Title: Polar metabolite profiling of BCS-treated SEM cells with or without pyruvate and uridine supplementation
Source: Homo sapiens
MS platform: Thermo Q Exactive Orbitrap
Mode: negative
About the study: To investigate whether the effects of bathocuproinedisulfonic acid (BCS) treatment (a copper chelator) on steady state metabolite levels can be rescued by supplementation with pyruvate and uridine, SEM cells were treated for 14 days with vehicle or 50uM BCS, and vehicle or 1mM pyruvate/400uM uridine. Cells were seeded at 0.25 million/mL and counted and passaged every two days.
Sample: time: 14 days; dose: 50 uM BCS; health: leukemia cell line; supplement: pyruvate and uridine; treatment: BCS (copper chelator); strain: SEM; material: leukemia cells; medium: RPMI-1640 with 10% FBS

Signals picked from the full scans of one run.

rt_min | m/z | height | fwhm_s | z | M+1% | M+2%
1.89 | 820.575 | 2.1e6 | 21 | - | - | -
1.91 | 274.003 | 1.8e6 | 6 | 1 | 12 | -
1.94 | 394.965 | 2.2e6 | 3 | - | - | -
1.94 | 309.171 | 1.8e6 | 7 | 1 | 22 | -
1.96 | 547.962 | 9.9e6 | 10 | 1 | 25 | 44
2.04 | 157.123 | 1.1e7 | 7 | 1 | 10 | -
2.04 | 171.139 | 2.8e6 | 13 | 1 | 11 | -
2.08 | 333.092 | 6.3e6 | 6 | 1 | 17 | 4
2.09 | 192.049 | 9.1e6 | 9 | 1 | 11 | 4
2.09 | 165.041 | 5.3e6 | 9 | 1 | 5 | 8
2.09 | 289.102 | 2.0e6 | 6 | 1 | 14 | 4
2.11 | 143.108 | 5.6e6 | 9 | 1 | 9 | -
2.19 | 94.980 | 2.1e6 | 19 | - | - | -
2.21 | 242.176 | 3.0e7 | 6 | 1 | 15 | 1
2.23 | 457.053 | 2.2e6 | 7 | 1 | 22 | 9
2.24 | 129.092 | 5.4e6 | 7 | 1 | 7 | -
2.26 | 153.023 | 1.8e6 | 9 | 1 | 5 | -
2.31 | 228.160 | 3.8e6 | 4 | 1 | 13 | 1
2.31 | 503.981 | 2.6e6 | 7 | 1 | 24 | 10
2.31 | 141.983 | 1.8e6 | 4 | 1 | 12 | 49
2.31 | 147.020 | 1.7e6 | 12 | - | - | -
2.33 | 236.002 | 3.3e6 | 6 | 1 | 9 | 4
2.34 | 155.986 | 2.5e7 | 7 | 1 | 6 | 34
2.34 | 129.056 | 1.0e7 | 6 | 1 | 5 | -
2.34 | 115.076 | 8.1e6 | 6 | 1 | 7 | -
2.34 | 125.988 | 5.4e6 | 6 | 1 | 6 | 32
2.34 | 199.976 | 4.4e6 | 6 | 1 | 6 | 32
2.34 | 161.036 | 3.2e6 | 7 | 1 | 9 | -
2.34 | 192.012 | 2.6e6 | 6 | 1 | 9 | -
2.34 | 237.052 | 2.3e6 | 4 | 1 | 10 | -
2.34 | 94.980 | 2.0e6 | 6 | - | - | -
2.36 | 135.056 | 3.4e7 | 6 | 1 | 8 | -
2.36 | 259.031 | 8.0e6 | 5 | 2 | 31 | -
2.36 | 141.983 | 2.6e6 | 7 | 1 | 8 | 34
2.36 | 91.022 | 2.4e6 | 49 | - | - | -
2.36 | 165.067 | 2.4e6 | 6 | - | - | -
2.36 | 121.041 | 2.2e6 | 6 | 1 | 4 | -
2.36 | 149.036 | 1.5e6 | 6 | - | - | -
2.44 | 94.980 | 1.9e6 | 6 | - | - | -
2.56 | 91.022 | 2.5e6 | 9 | - | - | -
2.56 | 170.001 | 1.5e6 | 6 | - | - | -
2.69 | 170.001 | 6.0e6 | 8 | - | - | -
2.69 | 91.022 | 3.1e6 | 15 | - | - | -
2.79 | 170.001 | 9.5e6 | 9 | 1 | 7 | 31
2.79 | 161.989 | 1.7e6 | 78 | - | - | -
2.89 | 94.980 | 2.4e6 | 20 | - | - | -
2.91 | 259.031 | 6.1e6 | 26 | 2 | 28 | -
2.92 | 178.992 | 7.3e7 | 81 | 1 | 8 | 4
2.94 | 148.994 | 4.2e7 | 85 | - | - | -
2.94 | 222.982 | 2.0e7 | 62 | - | - | -
2.94 | 446.971 | 1.6e7 | 52 | 1 | 19 | -
2.94 | 120.999 | 8.9e6 | 72 | - | - | -
2.94 | 164.989 | 6.9e6 | 85 | 1 | 8 | 5
2.97 | 150.990 | 1.9e6 | 81 | - | - | -
3.02 | 147.020 | 2.6e6 | 84 | - | - | -
3.02 | 121.029 | 1.6e6 | 8 | - | - | -
3.04 | 366.970 | 1.8e6 | 18 | - | - | -
3.04 | 223.985 | 1.8e6 | 54 | 1 | 9 | -
3.07 | 149.997 | 3.1e6 | 78 | - | - | -
3.09 | 193.008 | 1.0e7 | 129 | - | - | -
3.09 | 94.980 | 2.1e6 | 9 | - | - | -
3.27 | 126.968 | 2.0e6 | 9 | - | - | -
3.32 | 411.963 | 2.8e6 | 17 | - | - | -
3.32 | 122.991 | 2.6e6 | 7 | - | - | -
3.32 | 124.991 | 1.9e6 | 16 | - | - | -
3.37 | 458.909 | 2.0e7 | 36 | 1 | 18 | -
3.37 | 410.960 | 2.0e7 | 17 | - | - | -
3.37 | 319.969 | 5.1e6 | 13 | 1 | 13 | 8
3.37 | 126.968 | 4.7e6 | 6 | - | - | -
3.37 | 381.970 | 3.8e6 | 25 | - | - | -
3.37 | 412.955 | 1.7e6 | 16 | - | - | -
3.37 | 396.998 | 1.6e6 | 29 | - | - | -
3.39 | 94.980 | 2.5e6 | 44 | - | - | -
3.42 | 91.022 | 2.5e6 | 58 | - | - | -
3.44 | 460.904 | 3.3e6 | 34 | - | - | -
3.47 | 110.991 | 5.9e6 | 6 | - | - | -
3.49 | 169.992 | 1.2e7 | 69 | - | - | -
3.49 | 126.968 | 6.7e6 | 7 | - | - | -
3.49 | 124.994 | 2.8e6 | 10 | - | - | -
3.51 | 365.975 | 7.2e6 | 32 | 1 | 13 | 11
3.56 | 338.958 | 4.4e6 | 39 | 1 | 15 | -
3.59 | 129.019 | 4.8e6 | 7 | - | - | -
3.59 | 124.994 | 3.0e6 | 6 | - | - | -
3.61 | 426.937 | 1.8e8 | 38 | 1 | 17 | 12
3.61 | 292.964 | 8.1e6 | 51 | - | - | -
3.61 | 126.968 | 8.1e6 | 7 | - | - | -
3.64 | 156.959 | 2.1e6 | 66 | - | - | -
3.66 | 154.963 | 2.1e7 | 65 | - | - | -
3.66 | 228.951 | 9.7e6 | 9 | - | - | -
3.66 | 186.957 | 6.1e6 | 63 | - | - | -
3.66 | 382.947 | 1.8e6 | 37 | - | - | -
3.76 | 822.913 | 4.3e6 | 56 | - | - | -
3.76 | 142.963 | 4.2e6 | 56 | - | - | -
3.76 | 170.958 | 2.1e6 | 34 | - | - | -
3.78 | 184.961 | 6.4e7 | 65 | 1 | 7 | -
3.81 | 126.968 | 8.7e6 | 47 | - | - | -
3.81 | 289.953 | 2.5e6 | 50 | 1 | 12 | -
3.83 | 291.957 | 1.9e6 | 45 | - | - | -
3.86 | 122.991 | 2.0e7 | 22 | - | - | -
3.88 | 394.923 | 3.8e6 | 4 | - | - | -
